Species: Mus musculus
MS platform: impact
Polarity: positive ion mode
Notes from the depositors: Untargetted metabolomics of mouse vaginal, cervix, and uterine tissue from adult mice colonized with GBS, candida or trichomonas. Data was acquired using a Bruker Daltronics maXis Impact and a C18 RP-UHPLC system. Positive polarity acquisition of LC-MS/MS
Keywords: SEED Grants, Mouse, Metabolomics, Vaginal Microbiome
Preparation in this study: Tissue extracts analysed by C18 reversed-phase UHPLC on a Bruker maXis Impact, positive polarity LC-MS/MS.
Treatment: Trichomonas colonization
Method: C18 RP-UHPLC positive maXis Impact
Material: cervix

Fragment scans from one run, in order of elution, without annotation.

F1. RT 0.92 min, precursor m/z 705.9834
+++ (> 30 %): 644.010
++ (5–30 %): 602.025 622.026 645.007 705.979

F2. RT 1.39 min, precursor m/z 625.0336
+++ (> 30 %): 622.029
++ (5–30 %): 540.006 623.032
+ (≤ 5 %): 477.989 558.016

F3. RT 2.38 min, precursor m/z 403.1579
+++ (> 30 %): 403.158
++ (5–30 %): 123.117 133.973 202.111 337.211

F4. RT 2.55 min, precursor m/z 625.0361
+++ (> 30 %): 622.029
++ (5–30 %): 540.006 623.032
+ (≤ 5 %): 475.992 477.989 558.017

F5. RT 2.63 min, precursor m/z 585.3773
+++ (> 30 %): 102.092 202.110 585.374
++ (5–30 %): 184.169 203.114 284.186 385.279 386.278 402.211 558.018

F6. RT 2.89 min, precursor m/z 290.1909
+++ (> 30 %): 102.091 123.116 145.050 202.108
++ (5–30 %): 81.069 84.083 95.086 99.043 128.107 203.110

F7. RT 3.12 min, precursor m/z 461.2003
+++ (> 30 %): 459.183 461.200
+ (≤ 5 %): 133.088 408.496

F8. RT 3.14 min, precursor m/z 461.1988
+++ (> 30 %): 461.200
++ (5–30 %): 459.185
+ (≤ 5 %): 202.105 213.059 410.850

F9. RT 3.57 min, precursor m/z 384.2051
+++ (> 30 %): 384.204
++ (5–30 %): 123.118 202.106 207.052 251.083 313.207 331.216 381.697

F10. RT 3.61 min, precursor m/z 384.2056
+++ (> 30 %): 183.150 205.132
++ (5–30 %): 156.139 178.122 184.151 202.110
+ (≤ 5 %): 89.062 102.093 133.087 178.092

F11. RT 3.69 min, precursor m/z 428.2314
+++ (> 30 %): 428.232
++ (5–30 %): 89.061 202.109 251.082 425.223 425.726 426.229
+ (≤ 5 %): 133.085 277.096 403.207

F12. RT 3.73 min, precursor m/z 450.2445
+++ (> 30 %): 450.244
++ (5–30 %): 89.061 447.236 447.738 448.243
+ (≤ 5 %): 129.104 133.088 144.079 155.071 240.112

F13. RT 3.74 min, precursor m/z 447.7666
+++ (> 30 %): 89.062 133.087 177.113 251.075 425.223

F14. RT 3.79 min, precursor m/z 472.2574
+++ (> 30 %): 472.261
++ (5–30 %): 102.091 469.250 469.751 470.251
+ (≤ 5 %): 89.059 133.087 144.076 251.076 403.196

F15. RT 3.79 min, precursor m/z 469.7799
+++ (> 30 %): 89.061 133.086 144.079 177.111 202.103 221.139 277.101

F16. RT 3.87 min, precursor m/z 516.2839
+++ (> 30 %): 516.285
++ (5–30 %): 89.061 144.079 333.063 385.050 513.276 513.776
+ (≤ 5 %): 123.118 133.086 514.271

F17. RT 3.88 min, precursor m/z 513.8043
+++ (> 30 %): 89.063 133.085 333.066 385.046

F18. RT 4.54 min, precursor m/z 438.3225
+++ (> 30 %): 298.203 338.234 438.322
++ (5–30 %): 123.118 195.137 299.203 339.236

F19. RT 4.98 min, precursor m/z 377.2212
+++ (> 30 %): 377.220
++ (5–30 %): 375.205
+ (≤ 5 %): 331.223

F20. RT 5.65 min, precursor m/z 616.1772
+++ (> 30 %): 616.178
++ (5–30 %): 557.164 558.166 614.180
+ (≤ 5 %): 393.969 477.988 540.005 555.167 558.015 559.171

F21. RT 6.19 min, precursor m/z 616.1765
+++ (> 30 %): 616.176
++ (5–30 %): 477.988 540.004 557.166 558.014 558.164 614.186
+ (≤ 5 %): 393.969 476.001 572.158

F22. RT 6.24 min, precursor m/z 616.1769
+++ (> 30 %): 616.179
++ (5–30 %): 477.990 540.009 557.164 558.022 558.169 614.185
+ (≤ 5 %): 393.974 455.990 475.994

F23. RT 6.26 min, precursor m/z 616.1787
+++ (> 30 %): 557.162 616.176
++ (5–30 %): 331.949 475.987 477.993 540.006 558.020 558.169 614.182
+ (≤ 5 %): 555.174

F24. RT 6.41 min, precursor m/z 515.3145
+++ (> 30 %): 104.107 459.250
++ (5–30 %): 86.098 146.982 313.275 460.252
+ (≤ 5 %): 184.075 314.276 478.330 515.315

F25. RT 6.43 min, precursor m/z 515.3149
+++ (> 30 %): 104.107 459.248
++ (5–30 %): 146.982 184.076 313.277 460.250
+ (≤ 5 %): 86.097 314.281 478.328 485.782

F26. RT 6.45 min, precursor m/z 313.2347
+++ (> 30 %): 313.235
++ (5–30 %): 138.529 157.540
+ (≤ 5 %): 147.539

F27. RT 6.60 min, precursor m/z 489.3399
+++ (> 30 %): 489.340
++ (5–30 %): 419.180
+ (≤ 5 %): 401.165 437.189

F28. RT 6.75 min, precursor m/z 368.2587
+++ (> 30 %): 368.259
++ (5–30 %): 146.096

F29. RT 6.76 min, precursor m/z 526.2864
+++ (> 30 %): 341.305
++ (5–30 %): 95.088 98.982 184.074 267.274 285.281 339.292 342.310 471.283 526.286

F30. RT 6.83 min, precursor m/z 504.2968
+++ (> 30 %): 283.263
++ (5–30 %): 102.092 284.268 380.316 504.295
+ (≤ 5 %): 104.108 142.085 184.075 341.307
